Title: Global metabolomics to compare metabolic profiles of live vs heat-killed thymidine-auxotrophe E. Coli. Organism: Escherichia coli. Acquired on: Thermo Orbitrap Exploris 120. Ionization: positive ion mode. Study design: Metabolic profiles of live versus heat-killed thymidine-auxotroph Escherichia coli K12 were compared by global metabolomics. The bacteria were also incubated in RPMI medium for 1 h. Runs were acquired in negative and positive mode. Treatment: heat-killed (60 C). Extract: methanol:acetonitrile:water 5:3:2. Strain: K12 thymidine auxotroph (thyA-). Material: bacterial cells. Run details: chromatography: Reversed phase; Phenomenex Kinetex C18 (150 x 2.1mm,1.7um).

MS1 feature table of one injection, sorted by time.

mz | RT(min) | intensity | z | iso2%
119.086 | 1.40 | 1.7e5 | - | -
159.965 | 1.40 | 4.4e4 | - | -
73.532 | 1.40 | 1.2e5 | - | -
186.131 | 1.41 | 5.6e4 | - | -
83.038 | 1.41 | 5.5e4 | - | -
148.019 | 1.41 | 4.0e4 | - | -
200.972 | 1.42 | 3.1e5 | - | -
100.076 | 1.42 | 1.3e5 | - | -
119.086 | 1.42 | 1.6e5 | - | -
158.003 | 1.43 | 2.5e5 | - | -
159.969 | 1.43 | 3.4e5 | - | -
227.201 | 1.43 | 4.1e4 | - | -
99.531 | 1.43 | 2.6e5 | - | -
77.999 | 1.43 | 1.4e5 | - | -
202.078 | 1.44 | 8.1e5 | - | -
111.020 | 1.44 | 7.1e5 | - | -
182.962 | 1.44 | 6.7e4 | - | -
99.513 | 1.45 | 9.4e5 | - | -
100.510 | 1.45 | 3.9e5 | - | -
119.086 | 1.45 | 1.6e5 | - | -
70.013 | 1.45 | 2.6e5 | - | -
100.510 | 1.46 | 4.4e5 | - | -
154.990 | 1.46 | 3.1e5 | 1 | -
176.972 | 1.46 | 3.1e5 | - | -
77.999 | 1.48 | 1.5e5 | - | -
252.071 | 1.48 | 4.2e4 | - | -
102.034 | 1.49 | 4.6e5 | - | -
111.020 | 1.49 | 6.9e5 | - | -
81.521 | 1.50 | 6.6e5 | - | -
186.956 | 1.50 | 4.4e5 | 1 | -
269.284 | 1.50 | 3.6e4 | - | -
81.521 | 1.51 | 6.5e5 | - | -
159.969 | 1.51 | 3.1e5 | - | -
99.531 | 1.51 | 2.5e5 | - | -
442.539 | 1.51 | 3.5e4 | - | -
102.034 | 1.52 | 4.3e5 | - | -
267.268 | 1.55 | 3.6e4 | - | -
184.986 | 1.57 | 1.7e5 | - | -
141.114 | 1.58 | 6.3e5 | 1 | -
112.520 | 1.60 | 3.6e4 | - | -
176.972 | 1.61 | 3.1e5 | - | -
119.086 | 1.61 | 1.6e5 | - | -
99.512 | 1.61 | 9.5e5 | - | -
200.972 | 1.62 | 3.1e5 | - | -
158.003 | 1.62 | 2.0e5 | - | -
99.513 | 1.63 | 9.5e5 | - | -
186.956 | 1.63 | 4.8e5 | - | -
184.961 | 1.63 | 3.9e4 | - | -
204.967 | 1.63 | 9.4e4 | - | -
303.884 | 1.63 | 4.7e4 | - | -
194.118 | 1.64 | 1.9e5 | - | -
102.128 | 1.64 | 1.3e5 | - | -
796.634 | 1.66 | 9.0e4 | 3 | -
210.112 | 1.66 | 5.4e4 | - | -
384.537 | 1.66 | 2.0e5 | 3 | -
817.964 | 1.66 | 6.4e4 | 3 | -
173.078 | 1.66 | 4.4e4 | - | -
810.638 | 1.67 | 7.6e5 | 3 | -
315.686 | 1.67 | 1.1e5 | 2 | -
828.610 | 1.67 | 1.0e5 | 3 | -
576.302 | 1.67 | 7.1e4 | 2 | -
608.480 | 1.67 | 5.1e4 | - | -
90.109 | 1.67 | 4.3e4 | - | -
608.230 | 1.67 | 3.9e4 | 2 | -
90.071 | 1.67 | 3.7e4 | - | -
224.988 | 1.67 | 4.8e4 | - | -
122.097 | 1.67 | 4.8e4 | - | -
227.983 | 1.67 | 3.6e4 | - | -
824.641 | 1.68 | 3.4e5 | 3 | -
842.614 | 1.68 | 4.4e4 | 3 | -
82.537 | 1.68 | 4.5e5 | - | -
443.743 | 1.68 | 1.1e5 | 2 | -
838.645 | 1.69 | 1.2e5 | 3 | -
195.123 | 1.69 | 9.1e4 | - | -
872.089 | 1.69 | 3.7e4 | - | -
870.752 | 1.69 | 3.5e4 | 3 | -
153.139 | 1.69 | 2.3e5 | 1 | -
597.624 | 1.69 | 1.0e5 | - | -
217.105 | 1.69 | 8.0e4 | - | -
192.138 | 1.69 | 5.8e4 | - | -
654.985 | 1.69 | 5.7e4 | - | -
357.213 | 1.70 | 7.7e4 | - | -
792.296 | 1.70 | 4.2e4 | - | -
229.155 | 1.70 | 7.0e4 | - | -
792.045 | 1.70 | 5.6e4 | - | -
337.679 | 1.70 | 5.2e5 | 2 | -
239.149 | 1.70 | 2.1e5 | 1 | -
674.351 | 1.70 | 1.1e5 | - | -
589.510 | 1.70 | 8.7e4 | - | -
802.297 | 1.70 | 7.6e4 | 2 | -
261.131 | 1.70 | 6.6e4 | - | -
802.046 | 1.70 | 6.1e4 | 2 | -
560.293 | 1.70 | 6.1e4 | - | -
589.309 | 1.70 | 5.6e4 | - | -
589.710 | 1.70 | 5.2e4 | - | -
571.309 | 1.70 | 4.8e4 | - | -
256.175 | 1.70 | 4.6e4 | - | -
736.636 | 1.70 | 4.2e4 | - | -
231.170 | 1.70 | 3.9e4 | - | -
488.014 | 1.71 | 6.5e4 | - | -
205.097 | 1.71 | 4.1e4 | - | -
589.910 | 1.71 | 4.0e4 | - | -
352.198 | 1.71 | 1.7e5 | 2 | -
374.688 | 1.71 | 1.3e5 | 2 | -
674.992 | 1.71 | 1.2e5 | 3 | -
229.118 | 1.71 | 1.1e5 | - | -
606.844 | 1.71 | 4.1e4 | - | -
289.130 | 1.71 | 3.9e4 | - | -
471.269 | 1.71 | 3.9e4 | - | -
488.265 | 1.71 | 3.8e4 | - | -
98.515 | 1.71 | 3.6e4 | - | -
300.202 | 1.72 | 3.1e5 | 1 | -
283.175 | 1.72 | 1.9e5 | - | -
468.755 | 1.72 | 1.3e5 | 2 | -
305.157 | 1.72 | 7.7e4 | - | -
471.520 | 1.72 | 5.8e4 | - | -
319.136 | 1.72 | 4.4e4 | - | -
314.181 | 1.72 | 7.6e4 | - | -
229.137 | 1.72 | 5.1e4 | - | -
157.084 | 1.72 | 3.9e4 | - | -
344.228 | 1.73 | 4.7e5 | 1 | -
568.837 | 1.73 | 1.1e5 | - | -
681.874 | 1.73 | 8.1e4 | - | -
455.214 | 1.73 | 3.9e4 | - | -
327.201 | 1.73 | 1.0e5 | - | -
358.207 | 1.73 | 1.0e5 | - | -
326.705 | 1.73 | 5.8e4 | - | -
183.099 | 1.73 | 4.1e4 | - | -
388.254 | 1.74 | 4.5e5 | - | -
330.174 | 1.74 | 1.6e5 | - | -
659.341 | 1.74 | 8.0e4 | - | -
371.227 | 1.74 | 6.0e4 | - | -
710.395 | 1.74 | 5.5e4 | - | -
225.110 | 1.74 | 5.1e4 | - | -
245.186 | 1.74 | 4.7e4 | - | -
202.043 | 1.74 | 4.5e4 | - | -
432.280 | 1.75 | 3.7e5 | - | -
419.726 | 1.75 | 3.2e5 | 2 | -
90.009 | 1.75 | 1.9e5 | - | -
730.360 | 1.75 | 6.8e4 | - | -
112.520 | 1.75 | 6.7e4 | - | -
98.514 | 1.75 | 5.5e4 | - | -
540.309 | 1.75 | 5.3e4 | - | -
164.143 | 1.75 | 4.3e4 | - | -
476.307 | 1.75 | 2.8e5 | - | -
262.097 | 1.75 | 1.3e5 | - | -
116.524 | 1.75 | 7.4e4 | - | -
130.159 | 1.75 | 6.3e5 | 1 | -
520.333 | 1.75 | 1.8e5 | - | -
345.221 | 1.75 | 1.3e5 | - | -
90.007 | 1.75 | 7.4e4 | - | -
379.708 | 1.76 | 2.4e5 | - | -
564.359 | 1.76 | 1.2e5 | - | -
513.287 | 1.76 | 3.4e5 | 2 | -
550.792 | 1.76 | 1.9e5 | 2 | -
68.993 | 1.76 | 1.2e5 | - | -
181.996 | 1.76 | 9.4e4 | - | -
176.143 | 1.77 | 3.3e5 | - | -
125.986 | 1.77 | 1.2e5 | - | -
189.149 | 1.77 | 6.7e5 | - | -
211.130 | 1.77 | 4.7e5 | - | -
562.821 | 1.77 | 2.2e5 | - | -
253.141 | 1.77 | 2.0e5 | - | -
113.017 | 1.77 | 1.4e5 | - | -
403.233 | 1.78 | 5.4e5 | - | -
170.030 | 1.78 | 5.3e5 | - | -
459.257 | 1.78 | 4.7e5 | - | -
262.022 | 1.78 | 3.4e5 | - | -
199.548 | 1.78 | 3.3e5 | - | -
69.033 | 1.78 | 3.0e5 | - | -
842.299 | 1.78 | 2.7e5 | - | -
239.175 | 1.78 | 2.4e5 | - | -
90.008 | 1.78 | 2.3e5 | - | -
170.096 | 1.78 | 1.2e5 | - | -
659.156 | 1.79 | 8.0e5 | 1 | 33
211.056 | 1.79 | 6.6e5 | - | -
446.170 | 1.79 | 6.5e5 | 2 | -
304.107 | 1.79 | 6.5e5 | 2 | -
65.805 | 1.79 | 5.8e5 | - | -
111.044 | 1.79 | 5.7e5 | - | -
622.171 | 1.79 | 5.3e5 | - | -
105.070 | 1.79 | 5.2e5 | - | -
384.050 | 1.79 | 4.2e5 | - | -
182.557 | 1.79 | 3.9e5 | - | -
159.080 | 1.79 | 3.5e5 | - | -
191.562 | 1.79 | 3.3e5 | - | -
191.543 | 1.79 | 3.1e5 | - | -
171.049 | 1.79 | 2.9e5 | - | -
162.044 | 1.79 | 2.9e5 | - | -
111.039 | 1.79 | 2.7e5 | - | -
192.035 | 1.79 | 2.5e5 | - | -
380.056 | 1.79 | 1.9e5 | - | -
76.779 | 1.79 | 1.9e5 | - | -
171.099 | 1.79 | 1.7e5 | - | -
169.977 | 1.79 | 1.3e5 | - | -
141.114 | 1.79 | 5.9e5 | - | -
252.064 | 1.79 | 4.3e5 | - | -
363.238 | 1.79 | 4.0e5 | - | -
314.091 | 1.79 | 2.6e5 | - | -
212.057 | 1.79 | 2.2e5 | - | -
203.086 | 1.79 | 2.1e5 | - | -
99.012 | 1.79 | 1.7e5 | - | -
119.086 | 1.79 | 1.7e5 | - | -
87.044 | 1.79 | 1.3e5 | - | -
74.096 | 1.79 | 2.8e5 | - | -
100.076 | 1.79 | 2.2e5 | - | -
171.149 | 1.79 | 2.1e5 | - | -
618.177 | 1.79 | 1.6e5 | - | -
255.157 | 1.79 | 1.6e5 | - | -
375.029 | 1.80 | 3.8e5 | - | -
77.999 | 1.80 | 3.4e5 | - | -
118.086 | 1.80 | 2.3e5 | - | -
122.547 | 1.80 | 1.6e5 | - | -
902.606 | 1.80 | 1.6e5 | - | -
214.141 | 1.80 | 1.5e5 | - | -
385.058 | 1.80 | 7.5e5 | 1 | 18
385.220 | 1.80 | 5.2e5 | - | -
149.081 | 1.80 | 4.5e5 | - | -
443.090 | 1.80 | 1.6e5 | - | -
126.972 | 1.80 | 1.5e5 | - | -
249.112 | 1.81 | 9.3e5 | 1 | -
99.014 | 1.81 | 4.9e5 | - | -
262.037 | 1.81 | 3.0e5 | - | -
169.122 | 1.81 | 1.8e5 | - | -
131.070 | 1.81 | 1.8e5 | - | -
202.159 | 1.81 | 1.7e5 | - | -
167.999 | 1.81 | 1.6e5 | - | -
87.004 | 1.81 | 9.9e4 | - | -
131.974 | 1.81 | 3.8e5 | - | -
119.049 | 1.81 | 2.2e5 | - | -
200.972 | 1.81 | 1.3e5 | - | -
441.246 | 1.82 | 5.2e5 | - | -
195.993 | 1.82 | 3.2e5 | - | -
185.154 | 1.82 | 1.7e5 | - | -
238.107 | 1.82 | 1.5e5 | - | -
842.501 | 1.82 | 1.3e5 | - | -
194.115 | 1.82 | 1.0e5 | - | -
97.515 | 1.82 | 4.5e5 | - | -
115.964 | 1.82 | 2.6e5 | - | -
102.536 | 1.82 | 1.1e5 | - | -
117.960 | 1.82 | 1.1e5 | - | -
183.988 | 1.82 | 1.1e5 | - | -
88.112 | 1.82 | 9.8e4 | - | -
223.181 | 1.83 | 2.2e5 | - | -
178.991 | 1.83 | 1.8e5 | - | -
165.983 | 1.83 | 1.2e5 | - | -
281.172 | 1.83 | 5.6e4 | - | -
141.959 | 1.83 | 7.5e5 | - | -
115.075 | 1.83 | 2.8e5 | - | -
90.008 | 1.83 | 2.4e5 | - | -
251.185 | 1.83 | 1.4e5 | - | -
167.013 | 1.83 | 1.4e5 | - | -
329.159 | 1.83 | 6.5e4 | - | -
253.141 | 1.83 | 4.4e4 | - | -
298.134 | 1.84 | 2.9e5 | - | -
110.521 | 1.84 | 2.8e5 | - | -
273.167 | 1.84 | 2.1e5 | - | -
170.096 | 1.84 | 1.1e5 | - | -
277.105 | 1.84 | 1.0e5 | - | -
145.101 | 1.84 | 7.0e4 | - | -
131.930 | 1.84 | 5.7e4 | - | -
209.201 | 1.84 | 4.9e4 | - | -
139.963 | 1.84 | 4.7e4 | - | -
223.169 | 1.84 | 4.3e4 | - | -
169.086 | 1.84 | 3.8e4 | - | -
88.509 | 1.84 | 2.5e5 | - | -
307.090 | 1.84 | 1.4e5 | - | -
235.094 | 1.84 | 1.1e5 | - | -
184.485 | 1.84 | 9.9e4 | - | -
255.123 | 1.84 | 7.7e4 | - | -
94.045 | 1.84 | 4.4e5 | - | -
119.536 | 1.84 | 1.9e5 | - | -
112.520 | 1.84 | 1.7e5 | - | -
137.133 | 1.84 | 1.1e5 | - | -
114.074 | 1.85 | 6.2e5 | 1 | -
217.180 | 1.85 | 1.8e5 | - | -
180.990 | 1.85 | 1.2e5 | - | -
109.524 | 1.85 | 6.8e4 | - | -
269.136 | 1.85 | 5.9e4 | - | -
213.149 | 1.85 | 5.9e4 | - | -
202.126 | 1.85 | 5.7e4 | - | -
166.991 | 1.85 | 5.4e4 | - | -
143.997 | 1.85 | 5.0e4 | - | -
151.035 | 1.85 | 4.7e4 | - | -
445.277 | 1.85 | 4.7e4 | - | -
131.035 | 1.85 | 4.3e4 | - | -
74.060 | 1.85 | 3.6e4 | - | -
172.956 | 1.85 | 4.7e5 | - | -
156.991 | 1.85 | 3.0e5 | - | -
401.253 | 1.85 | 1.4e5 | - | -
200.996 | 1.85 | 1.0e5 | - | -
423.295 | 1.85 | 7.1e4 | - | -
405.285 | 1.85 | 6.5e4 | - | -
271.115 | 1.85 | 5.5e4 | - | -
223.130 | 1.85 | 3.8e4 | - | -
138.995 | 1.85 | 3.7e4 | - | -
97.065 | 1.85 | 3.6e4 | - | -
118.528 | 1.86 | 3.3e5 | - | -
186.981 | 1.86 | 1.8e5 | - | -
68.994 | 1.86 | 1.5e5 | - | -
291.196 | 1.86 | 1.2e5 | - | -
172.977 | 1.86 | 6.0e4 | - | -
217.957 | 1.86 | 5.6e4 | - | -
321.069 | 1.86 | 5.3e4 | - | -
196.017 | 1.86 | 4.8e4 | - | -
184.115 | 1.86 | 4.2e4 | - | -
242.035 | 1.86 | 4.0e4 | - | -
199.169 | 1.86 | 5.0e5 | 1 | -
100.510 | 1.86 | 4.1e5 | - | -
246.243 | 1.86 | 3.3e5 | 1 | -
239.162 | 1.86 | 2.4e5 | - | -
303.058 | 1.86 | 1.6e5 | - | -
174.953 | 1.86 | 1.5e5 | - | -
152.995 | 1.86 | 1.2e5 | - | -
291.120 | 1.86 | 1.1e5 | - | -
187.133 | 1.86 | 8.2e4 | - | -
309.206 | 1.86 | 6.9e4 | - | -
140.996 | 1.86 | 6.4e4 | - | -
287.889 | 1.86 | 6.2e4 | - | -
297.055 | 1.86 | 5.8e4 | - | -
143.959 | 1.86 | 4.3e4 | - | -
181.159 | 1.86 | 3.9e4 | - | -
283.115 | 1.86 | 3.9e4 | - | -
211.133 | 1.86 | 3.8e4 | - | -
172.006 | 1.86 | 3.5e4 | - | -
99.512 | 1.87 | 9.8e5 | - | -
345.227 | 1.87 | 3.0e5 | 1 | -
128.107 | 1.87 | 5.4e4 | - | -
339.142 | 1.87 | 4.5e4 | - | -
170.961 | 1.87 | 4.1e4 | - | -
308.858 | 1.87 | 3.9e4 | - | -
251.125 | 1.87 | 3.7e4 | - | -
239.166 | 1.87 | 3.7e4 | - | -
261.465 | 1.87 | 3.6e4 | - | -
202.217 | 1.87 | 3.5e4 | - | -
156.991 | 1.87 | 2.9e5 | - | -
91.505 | 1.87 | 2.0e5 | - | -
114.017 | 1.87 | 8.6e4 | - | -
207.186 | 1.87 | 7.1e4 | - | -
90.009 | 1.88 | 2.3e5 | - | -
183.988 | 1.88 | 9.7e4 | - | -
245.115 | 1.88 | 7.7e4 | - | -
318.887 | 1.88 | 6.8e4 | - | -
309.766 | 1.88 | 5.3e4 | - | -
176.952 | 1.88 | 4.8e4 | - | -
289.105 | 1.88 | 4.4e4 | - | -
111.549 | 1.88 | 4.2e4 | - | -
109.023 | 1.88 | 7.5e5 | - | -
184.986 | 1.88 | 4.9e5 | 1 | 5
127.112 | 1.88 | 4.1e5 | 1 | -
110.519 | 1.88 | 2.1e5 | - | -
145.122 | 1.88 | 1.7e5 | - | -
425.215 | 1.88 | 1.6e5 | 1 | -
343.212 | 1.88 | 1.1e5 | - | -
309.227 | 1.88 | 7.1e4 | - | -
331.209 | 1.88 | 6.4e4 | - | -
107.071 | 1.88 | 6.1e4 | - | -
283.188 | 1.88 | 4.7e4 | - | -
252.973 | 1.88 | 4.4e4 | - | -
448.291 | 1.88 | 4.1e4 | - | -
249.957 | 1.88 | 3.6e4 | - | -
110.522 | 1.88 | 9.6e5 | - | -
185.115 | 1.88 | 8.5e5 | 1 | -
163.133 | 1.88 | 4.1e5 | 1 | -
130.533 | 1.88 | 3.6e5 | - | -
130.522 | 1.88 | 2.3e5 | - | -
158.986 | 1.88 | 1.4e5 | - | -
302.256 | 1.88 | 8.2e4 | - | -
212.164 | 1.88 | 6.6e4 | - | -
330.106 | 1.88 | 6.5e4 | - | -
243.195 | 1.88 | 4.0e4 | - | -
386.874 | 1.88 | 3.8e4 | - | -
184.001 | 1.88 | 3.8e4 | - | -
142.123 | 1.88 | 3.5e4 | - | -
467.277 | 1.89 | 1.5e5 | 1 | -
141.983 | 1.89 | 1.1e5 | - | -
497.288 | 1.89 | 5.8e4 | - | -
390.285 | 1.89 | 5.8e4 | - | -
420.202 | 1.89 | 5.6e4 | - | -
332.161 | 1.89 | 5.0e4 | - | -
230.175 | 1.89 | 4.7e4 | - | -
140.951 | 1.89 | 4.6e4 | - | -
90.507 | 1.89 | 5.1e5 | - | -
112.520 | 1.89 | 1.8e5 | - | -
207.159 | 1.89 | 1.2e5 | - | -
359.309 | 1.89 | 1.0e5 | 2 | -
229.141 | 1.89 | 9.2e4 | - | -
89.008 | 1.89 | 8.4e4 | - | -
425.157 | 1.89 | 7.6e4 | - | -
251.162 | 1.89 | 6.8e4 | - | -
213.983 | 1.89 | 6.6e4 | - | -
403.175 | 1.89 | 5.5e4 | - | -
165.991 | 1.89 | 5.1e4 | - | -
221.190 | 1.89 | 3.9e4 | - | -
367.209 | 1.90 | 4.8e5 | 1 | -
327.217 | 1.90 | 4.1e5 | 1 | -
113.017 | 1.90 | 2.9e5 | - | -
349.258 | 1.90 | 1.6e5 | - | -
331.248 | 1.90 | 6.1e4 | - | -
411.304 | 1.90 | 5.9e4 | 1 | -
